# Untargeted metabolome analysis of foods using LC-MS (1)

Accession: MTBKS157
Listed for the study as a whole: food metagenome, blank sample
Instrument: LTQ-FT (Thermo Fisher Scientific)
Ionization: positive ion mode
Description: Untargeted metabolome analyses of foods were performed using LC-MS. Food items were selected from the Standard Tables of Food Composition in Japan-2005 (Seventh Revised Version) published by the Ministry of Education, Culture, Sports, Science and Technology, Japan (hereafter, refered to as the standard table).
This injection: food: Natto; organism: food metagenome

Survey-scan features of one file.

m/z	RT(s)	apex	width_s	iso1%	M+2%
417.234	808	3.6e5	9	-	-
569.293	808	3.6e5	13	-	-
846.068	808	2.8e5	22	-	-
839.159	808	2.7e5	21	-	-
385.226	808	2.5e5	8	76	-
182.081	808	2.5e5	14	-	-
446.261	808	2.1e5	10	-	-
1104.855	808	2.1e5	13	-	-
203.138	808	2.0e5	12	-	-
458.261	809	6.6e5	11	18	-
513.777	809	6.1e5	11	63	-
690.559	809	5.3e5	9	-	-
613.832	809	4.9e5	7	-	-
318.166	809	3.4e5	13	-	-
552.451	809	3.2e5	9	-	-
424.965	809	2.5e5	9	-	-
317.182	809	2.4e5	13	-	-
1026.546	809	2.3e5	15	53	-
760.386	809	2.2e5	18	-	-
558.288	809	2.0e5	16	-	-
554.256	809	1.9e5	11	-	-
572.304	811	7.8e5	18	26	-
203.139	811	4.0e5	13	-	-
380.194	811	3.7e5	14	-	-
475.192	811	3.0e5	11	-	-
1381.071	811	2.8e5	13	-	-
920.736	811	2.2e5	12	-	-
496.250	811	2.2e5	8	-	-
553.272	811	2.1e5	11	-	-
316.187	812	2.1e5	13	-	-
488.308	812	2.1e5	25	-	-
620.304	812	2.0e5	17	-	-
534.240	813	6.1e5	19	-	-
759.382	813	5.8e5	21	-	-
387.271	813	2.5e5	34	-	-
385.226	813	2.4e5	7	79	-
425.213	815	2.8e5	14	21	-
424.971	815	2.1e5	11	-	-
552.467	817	2.3e5	8	-	-
492.212	820	2.0e5	28	-	-
552.442	823	2.0e5	7	-	-
908.448	825	2.4e5	66	46	-
311.123	837	3.0e5	13	18	-
690.571	837	2.0e5	9	-	-
288.192	839	6.8e5	27	13	-
575.376	840	3.3e5	23	24	-
613.855	840	2.0e5	4	-	-
419.286	840	2.0e5	21	-	-
690.559	843	2.6e5	28	-	-
613.833	843	2.2e5	6	-	-
504.339	843	2.0e5	10	-	-
359.229	844	3.5e5	23	15	-
516.313	844	2.8e5	10	19	-
423.260	844	2.1e5	10	25	-
605.332	846	2.1e5	10	31	-
690.538	846	2.0e5	29	-	-
247.111	846	1.9e5	10	-	-
217.154	847	2.5e5	11	22	-
217.154	849	4.7e5	13	12	-
433.302	850	3.6e5	11	24	-
637.274	850	3.4e5	38	24	-
474.218	852	3.0e5	41	22	-
505.277	853	3.2e5	34	29	-
449.260	854	3.2e5	17	15	-
587.376	859	2.6e5	24	35	-
780.389	864	2.0e5	66	-	-
519.241	867	2.1e5	67	-	-
634.320	874	2.3e5	52	37	-
381.177	874	2.0e5	63	-	-
300.192	875	1.9e5	51	-	-
444.245	877	3.0e5	56	-	-
522.203	907	4.0e5	123	-	-
332.218	1011	2.0e5	10	-	-
295.129	1019	1.9e5	101	-	-
332.218	1028	2.0e5	50	-	-
288.203	1114	4.1e5	12	8	-
455.187	1123	2.8e5	7	-	-
654.226	1123	2.0e5	6	21	53
690.528	1127	3.2e5	7	-	-
269.161	1127	2.8e5	5	-	-
545.304	1127	2.6e5	8	-	-
552.427	1127	2.0e5	8	-	-
501.314	1127	1.9e5	5	-	-
519.349	1129	5.8e5	5	34	-
233.149	1129	5.5e5	6	-	-
246.145	1129	4.8e5	8	-	-
322.187	1129	4.7e5	6	20	-
562.949	1129	4.0e5	23	-	-
843.093	1129	3.7e5	23	-	-
750.200	1129	3.3e5	21	-	-
505.334	1129	3.1e5	6	32	-
748.640	1129	2.7e5	21	-	-
233.148	1129	2.7e5	6	-	-
219.133	1129	2.6e5	8	-	-
747.086	1129	2.6e5	22	-	-
375.187	1129	2.5e5	8	-	-
424.959	1129	2.5e5	13	-	-
675.746	1129	2.3e5	22	-	-
303.166	1129	2.2e5	8	-	-
359.265	1129	2.1e5	5	-	-
432.245	1129	2.0e5	6	-	-
496.240	1129	2.0e5	6	-	-
657.356	1130	6.5e5	8	33	-
330.238	1130	5.6e5	6	21	-
358.244	1130	5.5e5	5	11	-
345.213	1130	5.1e5	5	12	-
519.313	1130	5.0e5	5	22	-
505.298	1130	4.2e5	5	27	-
613.826	1130	4.1e5	10	-	-
964.820	1130	4.1e5	23	-	-
962.240	1130	4.0e5	23	-	-
387.271	1130	3.5e5	6	-	-
614.737	1130	3.5e5	22	-	-
959.675	1130	3.4e5	23	-	-
517.716	1130	3.3e5	23	-	-
561.194	1130	3.3e5	23	-	-
789.189	1130	3.1e5	8	-	-
673.218	1130	3.0e5	22	-	-
431.224	1130	3.0e5	8	21	-
552.444	1130	3.0e5	10	-	-
967.413	1130	3.0e5	22	-	-
442.277	1130	2.9e5	6	-	-
1120.607	1130	2.9e5	23	-	-
612.644	1130	2.9e5	22	-	-
1124.107	1130	2.8e5	13	-	-
503.245	1130	2.7e5	9	-	-
563.831	1130	2.6e5	23	-	-
1127.628	1130	2.6e5	22	-	-
677.018	1130	2.6e5	12	-	-
560.320	1130	2.6e5	14	-	-
1122.354	1130	2.5e5	13	-	-
604.366	1130	2.4e5	6	-	-
563.339	1130	2.3e5	5	-	-
394.607	1130	2.2e5	9	-	-
1125.865	1130	2.1e5	13	-	-
1381.040	1130	2.1e5	16	-	-
604.402	1130	2.1e5	5	-	-
766.382	1130	2.0e5	6	37	-
588.309	1130	2.0e5	8	-	-
618.260	1130	1.9e5	8	-	-
519.209	1130	1.9e5	10	51	-
613.817	1131	3.5e5	10	-	-
531.288	1131	3.3e5	8	-	-
515.330	1131	2.2e5	5	-	-
182.080	1131	2.2e5	5	-	-
520.279	1131	2.2e5	6	-	-
522.267	1131	1.9e5	6	-	-
742.383	1133	3.9e5	9	35	-
690.540	1133	3.0e5	10	-	-
318.119	1133	2.6e5	4	-	-
363.155	1133	2.6e5	5	-	-
434.202	1133	1.9e5	5	-	-
645.283	1134	3.0e5	10	32	-
404.142	1134	2.2e5	7	-	-
182.081	1135	2.7e5	10	-	-
575.303	1139	4.3e5	12	28	-
1139.543	1139	2.8e5	9	45	20
570.275	1141	4.8e5	9	55	-
646.267	1141	4.3e5	8	26	-
404.214	1141	2.5e5	8	20	-
600.346	1142	7.8e5	11	29	5
476.235	1142	4.2e5	11	24	-
595.319	1142	3.0e5	8	-	-
613.830	1142	2.9e5	8	-	-
859.426	1142	2.4e5	8	44	-
591.261	1142	2.1e5	5	-	-
531.270	1142	2.0e5	8	36	-
552.448	1142	1.9e5	11	-	-
554.256	1144	4.5e5	6	27	-
203.139	1144	4.0e5	6	-	-
789.204	1144	2.1e5	12	-	-
203.138	1144	1.9e5	6	-	-
670.297	1146	3.6e5	9	19	-
366.213	1147	2.2e5	8	20	-
294.181	1150	5.7e5	9	15	-
384.222	1150	3.3e5	11	-	-
690.526	1151	2.7e5	6	-	-
613.805	1151	2.4e5	6	-	-
587.291	1152	4.1e5	10	26	-
432.208	1155	1.9e5	33	-	-
636.270	1160	5.8e5	25	25	-
567.177	1173	2.1e5	14	38	-
657.319	1175	7.4e5	21	28	-
1133.373	1175	2.8e5	11	52	17
544.236	1175	2.1e5	17	23	-
850.282	1175	2.0e5	11	34	-
1118.363	1178	2.5e5	10	52	15
269.088	1178	2.5e5	10	9	-
400.182	1181	6.1e5	14	16	-
252.108	1182	2.1e5	16	-	-
520.189	1185	4.1e5	12	20	-
252.109	1188	3.0e5	12	10	-
332.218	1191	2.6e5	19	14	-
435.208	1194	3.9e5	18	20	-
673.314	1195	6.2e5	16	28	4
364.207	1197	2.4e5	15	14	-
435.244	1200	2.4e5	15	21	-
332.218	1216	3.4e5	118	-	-
460.240	1218	2.9e5	28	21	-
445.240	1221	2.1e5	15	23	-
219.134	1221	2.0e5	29	12	-
329.182	1227	3.8e5	12	15	-
801.373	1227	3.1e5	16	36	12
922.398	1227	2.3e5	18	41	16
329.182	1231	4.7e5	14	15	-
446.224	1237	4.5e5	16	15	-
365.198	1241	4.6e5	17	35	-
729.388	1242	5.7e5	17	30	7
440.250	1245	2.4e5	77	-	-
219.134	1245	2.2e5	55	-	-
260.160	1250	2.0e5	16	12	-
926.494	1253	4.8e5	24	41	-
260.160	1254	2.2e5	11	11	-
490.214	1267	4.7e5	18	20	-
260.160	1271	2.4e5	10	-	-
477.219	1271	2.2e5	27	21	-
365.198	1277	4.8e5	21	30	-
729.388	1277	4.3e5	21	31	-
419.177	1281	2.4e5	19	16	-
602.325	1287	2.6e5	20	28	-
301.666	1287	1.9e5	20	31	-
280.129	1290	6.2e5	20	14	-
446.224	1294	2.1e5	23	-	-
268.104	1301	2.0e5	6	10	-
260.160	1305	3.1e5	34	-	-
268.104	1309	2.4e5	14	-	-
260.160	1311	3.1e5	7	-	-
545.293	1314	2.0e5	21	24	-
444.245	1315	2.4e5	41	-	-
652.244	1317	3.6e5	27	29	7
369.200	1317	2.9e5	18	25	-
737.393	1319	2.2e5	21	38	-
260.160	1322	2.9e5	23	16	-
632.252	1324	1.9e5	24	23	6
556.308	1328	2.0e5	38	-	-
361.171	1328	1.9e5	17	14	-
332.218	1329	2.0e5	14	-	-
330.202	1332	2.1e5	18	-	-
446.224	1334	2.4e5	18	24	-
556.320	1336	2.3e5	21	-	-
579.334	1339	2.0e5	13	28	-
272.680	1346	2.8e5	11	18	-
318.166	1348	3.9e5	18	14	-
320.181	1355	2.1e5	15	15	9
602.350	1357	2.1e5	19	25	-
855.384	1364	3.3e5	33	37	-
784.383	1366	6.7e5	50	-	-
647.288	1369	2.4e5	13	27	-
785.387	1374	2.3e5	50	22	-
253.118	1377	3.4e5	17	15	-
536.282	1382	3.1e5	14	29	-
535.251	1382	2.8e5	16	32	-
239.102	1382	2.1e5	6	18	-
401.287	1384	2.0e5	17	20	-
239.103	1387	2.5e5	10	11	-
590.277	1398	5.4e5	14	28	4
304.186	1398	4.1e5	15	11	-
217.154	1399	4.1e5	19	16	-
375.224	1399	2.9e5	15	15	-
217.155	1403	5.9e5	14	11	-
533.220	1405	7.1e5	13	19	2
433.302	1405	3.1e5	15	21	-
444.245	1406	2.5e5	28	23	-
628.377	1408	3.0e5	11	29	-
321.694	1410	3.9e5	19	31	-
323.652	1410	2.2e5	11	-	-
642.382	1412	5.8e5	19	34	6
646.297	1412	5.3e5	11	26	-
489.230	1413	2.7e5	15	27	-
310.139	1413	2.6e5	14	-	-
419.213	1416	2.0e5	13	24	-
294.145	1417	2.8e5	13	16	-
836.378	1417	2.0e5	12	39	11
616.356	1417	2.0e5	12	33	-
504.339	1417	2.0e5	18	-	-
417.234	1418	5.3e5	14	18	-
733.336	1418	3.3e5	11	30	-
332.169	1418	2.5e5	7	45	-
361.208	1420	3.7e5	12	16	-
497.751	1421	5.3e5	10	36	-
849.410	1421	1.9e5	12	38	-
480.256	1423	5.3e5	14	23	-
575.376	1424	7.2e5	14	26	-
359.228	1424	4.8e5	15	15	-
424.182	1424	4.0e5	14	19	-
545.293	1425	3.5e5	12	21	-
543.324	1425	2.1e5	11	22	-
318.202	1427	2.0e5	7	-	-
421.255	1428	2.2e5	14	22	-
523.214	1429	2.5e5	14	22	-
433.229	1431	2.0e5	11	33	-
283.129	1434	3.5e5	14	14	-
318.202	1435	4.9e5	14	16	-
472.240	1438	2.4e5	16	26	-
863.399	1439	3.0e5	13	37	15
334.197	1439	2.9e5	14	11	-
569.292	1439	2.1e5	41	-	-
605.788	1442	2.5e5	11	54	-
267.134	1442	2.5e5	16	17	-
915.482	1448	3.1e5	11	54	-
506.272	1448	2.3e5	10	21	-
544.251	1451	2.5e5	26	29	-
282.119	1453	6.1e5	14	12	-
450.246	1455	2.3e5	13	26	-
359.229	1458	3.3e5	16	22	-
613.366	1459	1.9e5	23	-	-
690.546	1461	2.0e5	6	-	-
657.367	1462	3.1e5	11	34	12
690.557	1462	1.9e5	17	-	-
439.211	1463	2.0e5	11	34	-
456.292	1463	2.0e5	17	30	-
706.289	1465	2.8e5	11	31	-
305.832	1465	2.8e5	9	-	-
166.086	1466	2.9e5	62	-	-
736.325	1466	2.2e5	10	41	-
636.273	1466	2.0e5	13	23	-
638.325	1468	3.8e5	11	32	-
614.361	1469	3.2e5	21	-	-
286.669	1469	2.8e5	8	31	-
638.398	1469	2.4e5	32	-	-
317.182	1469	2.3e5	15	-	-
305.832	1470	5.5e5	17	32	-
690.531	1470	2.2e5	12	-	-
613.810	1470	2.1e5	12	-	-
166.086	1472	3.0e5	48	10	-
466.229	1473	6.4e5	11	20	-
767.367	1474	2.3e5	12	36	-
468.281	1474	2.1e5	82	29	-
936.441	1477	2.8e5	10	33	15
306.167	1477	2.1e5	10	-	-
311.124	1479	4.1e5	13	14	-
401.287	1479	2.8e5	13	19	-
619.319	1479	2.3e5	11	26	-
586.224	1479	1.9e5	14	29	-
637.292	1482	5.7e5	13	27	6
723.377	1482	4.0e5	10	31	-
444.245	1482	2.5e5	18	-	-
809.331	1484	5.0e5	17	36	12
613.819	1484	1.9e5	18	-	-
551.293	1486	2.1e5	11	29	-
690.542	1486	2.0e5	18	-	-
394.559	1487	2.4e5	11	-	-
478.239	1487	2.0e5	46	-	-
282.119	1488	2.1e5	12	-	-
460.276	1490	2.4e5	12	20	-
303.191	1490	2.3e5	11	-	-
497.751	1491	4.6e5	12	50	-
808.347	1491	3.9e5	21	40	-
591.335	1491	3.4e5	18	54	-
318.202	1491	2.8e5	15	16	-
332.170	1491	2.5e5	12	41	-
994.495	1491	2.1e5	12	49	17
295.150	1494	5.5e5	10	30	-
375.224	1494	3.2e5	12	20	-
394.559	1495	2.5e5	14	70	-
488.271	1495	2.3e5	29	20	-
316.186	1498	4.3e5	18	12	-
310.140	1499	2.9e5	14	14	-
609.324	1499	2.5e5	10	27	-
498.772	1501	2.1e5	12	48	-
572.250	1502	2.1e5	10	-	-
687.331	1502	2.0e5	21	28	-
662.324	1505	2.0e5	11	24	-
409.208	1506	4.7e5	13	21	-
937.426	1508	3.3e5	21	47	13
364.223	1508	2.0e5	10	23	-
773.441	1508	1.9e5	10	47	-
403.218	1509	4.5e5	16	20	-
469.217	1509	3.1e5	21	-	-
492.212	1513	5.0e5	12	19	-
261.144	1513	2.2e5	25	-	-
534.240	1515	5.4e5	15	20	-
318.202	1516	2.2e5	18	12	-
428.250	1517	3.2e5	11	20	-
304.186	1517	1.9e5	5	-	-
503.246	1520	7.4e5	13	21	4
261.144	1520	2.9e5	9	-	-
454.193	1520	2.3e5	11	23	-
422.219	1520	1.9e5	12	36	-
418.238	1520	1.9e5	13	-	-
589.293	1521	7.1e5	11	23	-
295.150	1521	2.6e5	11	27	-
397.172	1521	2.4e5	9	17	-
690.562	1521	1.9e5	11	-	-
690.545	1523	2.1e5	9	-	-
613.823	1523	1.9e5	11	-	-
261.144	1524	3.3e5	19	15	-
289.156	1524	2.0e5	11	44	-
809.331	1525	6.9e5	12	32	9
433.193	1528	2.4e5	33	-	-
552.277	1529	2.3e5	19	27	-
279.134	1529	2.0e5	9	-	-
331.197	1529	1.9e5	12	-	-
246.145	1532	2.4e5	8	-	-
403.894	1533	3.4e5	14	56	-
435.240	1535	6.4e5	10	39	-
869.472	1536	4.5e5	11	42	10
249.127	1538	5.6e5	7	-	-
295.129	1538	5.1e5	7	14	-
203.139	1539	3.7e5	6	-	-
